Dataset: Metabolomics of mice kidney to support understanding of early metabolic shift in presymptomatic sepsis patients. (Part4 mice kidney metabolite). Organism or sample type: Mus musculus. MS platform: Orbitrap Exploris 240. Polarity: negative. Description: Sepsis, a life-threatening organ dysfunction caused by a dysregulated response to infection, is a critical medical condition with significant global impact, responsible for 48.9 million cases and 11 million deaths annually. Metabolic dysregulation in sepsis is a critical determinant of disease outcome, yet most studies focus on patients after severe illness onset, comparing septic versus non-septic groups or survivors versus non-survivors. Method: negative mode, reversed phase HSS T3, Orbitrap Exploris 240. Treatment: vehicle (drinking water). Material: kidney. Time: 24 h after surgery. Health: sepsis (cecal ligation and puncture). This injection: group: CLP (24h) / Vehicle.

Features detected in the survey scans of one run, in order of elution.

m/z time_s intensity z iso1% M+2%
405.899 140 1.5e5 1 19 -
232.931 140 1.5e5 - - -
413.064 140 1.5e5 - - -
238.948 140 1.5e5 - - -
440.038 140 1.3e5 - - -
341.993 140 1.3e5 - - -
188.941 140 1.3e5 1 17 -
554.950 140 1.1e5 1 34 -
717.884 140 1.1e5 1 42 -
334.977 140 1.0e5 - - -
499.976 140 9.5e4 1 22 38
613.050 140 9.2e4 - - -
285.942 140 8.9e4 - - -
408.989 140 8.7e4 - - -
230.966 140 8.4e4 - - -
449.910 140 8.3e4 - - -
229.937 140 7.9e4 - - -
290.971 140 7.7e4 - - -
272.909 141 3.6e5 - - -
132.868 141 2.5e5 - - -
160.842 141 2.5e5 - - -
162.839 141 2.4e5 - - -
274.906 141 2.3e5 - - -
134.865 141 1.9e5 - - -
310.882 141 1.4e5 1 10 40
338.971 141 1.4e5 - - -
614.838 141 1.3e5 1 31 14
284.934 141 1.1e5 - - -
164.836 141 8.8e4 - - -
406.959 141 8.7e4 - - -
126.881 141 7.7e4 - - -
136.863 141 7.5e4 - - -
360.953 142 2.0e5 1 15 -
155.874 142 1.7e5 - - -
308.885 142 1.5e5 - - -
157.872 142 1.1e5 - - -
350.925 142 9.8e4 - - -
170.833 143 8.8e4 - - -
295.903 144 7.9e4 - - -
285.874 144 7.5e4 - - -
115.004 144 7.4e4 - - -
116.929 145 3.1e5 - - -
144.923 145 2.2e5 - - -
85.947 145 1.3e5 - - -
119.908 145 1.3e5 - - -
272.173 145 1.1e5 1 10 -
235.076 145 1.1e5 - - -
101.934 145 1.0e5 - - -
201.957 145 1.0e5 - - -
115.921 145 8.0e4 - - -
465.787 146 8.2e4 1 34 -
511.792 148 9.2e4 - - -
132.868 148 3.2e5 - - -
134.865 148 2.4e5 - - -
180.900 148 1.0e5 - - -
221.842 149 1.5e5 - - -
136.863 149 9.2e4 - - -
258.182 150 2.4e5 1 13 -
219.845 150 2.3e5 - - -
155.874 150 1.8e5 - - -
163.847 150 3.6e5 - - -
209.834 150 2.9e5 - - -
229.874 150 1.8e5 - - -
157.872 150 1.5e5 - - -
199.805 150 1.2e5 - - -
134.988 150 7.9e4 - - -
170.871 150 7.6e4 - - -
161.850 151 3.4e5 - - -
197.808 151 2.8e5 - - -
195.811 151 2.3e5 - - -
219.863 151 2.2e5 - - -
187.874 151 2.2e5 - - -
129.867 151 1.7e5 - - -
165.844 151 1.2e5 - - -
123.878 151 1.1e5 - - -
230.843 151 8.8e4 - - -
143.884 152 9.5e4 - - -
197.902 152 4.6e5 1 1 34
153.913 153 1.3e5 - - -
123.878 153 1.2e5 - - -
213.873 153 1.2e5 - - -
228.846 153 1.2e5 - - -
148.879 153 1.1e5 - - -
91.912 153 7.6e4 - - -
248.904 153 7.5e4 - - -
129.936 154 3.5e5 - - -
173.926 154 1.5e5 - - -
238.875 154 1.5e5 - - -
144.923 154 1.4e5 1 10 -
189.871 154 1.4e5 - - -
133.907 154 1.1e5 - - -
283.856 154 9.4e4 - - -
275.918 154 8.0e4 - - -
100.934 155 5.0e5 - - -
116.929 155 2.7e5 - - -
223.902 155 1.1e5 - - -
85.947 155 1.0e5 - - -
293.885 155 1.0e5 - - -
119.908 155 8.7e4 - - -
265.890 155 8.6e4 - - -
264.926 157 4.1e5 1 9 -
234.934 157 1.2e5 - - -
260.934 157 8.2e4 - - -
292.871 157 4.9e5 1 7 12
298.906 157 4.1e5 1 7 57
256.894 157 2.6e5 - - -
348.888 157 2.0e5 1 12 76
275.906 157 1.4e5 - - -
311.883 157 1.4e5 - - -
256.963 157 1.2e5 - - -
220.936 157 1.2e5 - - -
244.004 157 1.1e5 - - -
313.880 157 1.0e5 - - -
373.890 157 7.6e4 - - -
132.868 158 4.0e5 - - -
217.931 158 4.0e5 - - -
228.968 158 3.5e5 1 7 -
439.032 158 3.4e5 1 25 -
134.865 158 3.0e5 - - -
227.960 158 2.5e5 1 10 -
208.910 158 2.1e5 - - -
262.015 158 2.1e5 1 9 10
210.958 158 1.9e5 - - -
155.874 158 1.8e5 - - -
385.891 158 1.7e5 1 19 -
250.905 158 1.5e5 - - -
312.911 158 1.4e5 - - -
253.908 158 1.4e5 - - -
290.010 158 1.3e5 1 13 -
219.928 158 1.3e5 - - -
210.907 158 1.2e5 - - -
157.872 158 1.2e5 - - -
136.863 158 1.1e5 - - -
286.882 158 1.0e5 - - -
255.905 158 9.9e4 - - -
343.971 158 9.0e4 - - -
345.052 158 8.2e4 - - -
385.936 158 7.8e4 - - -
244.963 159 1.4e5 - - -
243.062 159 8.9e4 - - -
263.932 159 8.3e4 - - -
218.939 160 3.6e5 1 5 -
255.822 160 1.1e5 - - -
257.819 160 1.1e5 - - -
330.916 160 7.9e4 - - -
116.929 162 2.7e5 - - -
275.918 164 9.8e4 - - -
265.890 165 1.0e5 - - -
293.885 165 1.3e5 - - -
303.913 165 1.0e5 - - -
248.904 165 8.8e4 - - -
267.146 167 3.7e5 1 14 -
153.913 167 1.5e5 - - -
133.907 167 1.0e5 - - -
123.878 167 9.9e4 - - -
283.856 167 8.1e4 - - -
91.912 168 7.6e4 - - -
310.932 171 2.8e5 1 8 34
323.903 171 1.8e5 - - -
295.960 171 1.1e5 - - -
291.920 172 3.4e5 1 7 -
285.931 172 2.3e5 1 6 -
325.900 172 2.0e5 1 8 27
365.942 172 1.7e5 1 11 30
320.961 172 8.3e4 - - -
375.971 172 8.1e4 - - -
253.965 172 8.0e4 - - -
308.162 177 8.2e4 1 19 -
263.071 178 1.0e5 - - -
116.929 179 3.3e5 - - -
144.923 179 2.5e5 1 6 -
173.926 179 2.0e5 - - -
119.908 179 1.5e5 - - -
101.934 179 1.1e5 - - -
115.921 179 8.0e4 - - -
102.949 180 2.5e5 - - -
102.934 183 7.5e4 - - -
311.974 185 2.6e5 1 10 68
322.002 185 2.4e5 1 10 29
68.996 186 5.0e5 - - -
332.031 186 2.5e5 1 11 -
68.996 188 4.6e5 - - -
148.879 188 1.1e5 - - -
283.856 188 9.0e4 - - -
209.834 189 2.0e5 - - -
319.934 190 8.6e4 - - -
317.937 191 1.6e5 - - -
102.934 192 7.8e4 - - -
143.884 192 9.6e4 - - -
210.879 192 7.5e4 - - -
116.929 194 2.8e5 - - -
129.936 197 5.2e5 - - -
144.923 197 2.6e5 - - -
101.941 197 1.8e5 - - -
119.908 197 1.6e5 - - -
85.947 197 1.5e5 - - -
115.921 197 8.5e4 - - -
165.844 197 8.4e4 - - -
352.853 197 7.8e4 - - -
238.875 198 1.6e5 - - -
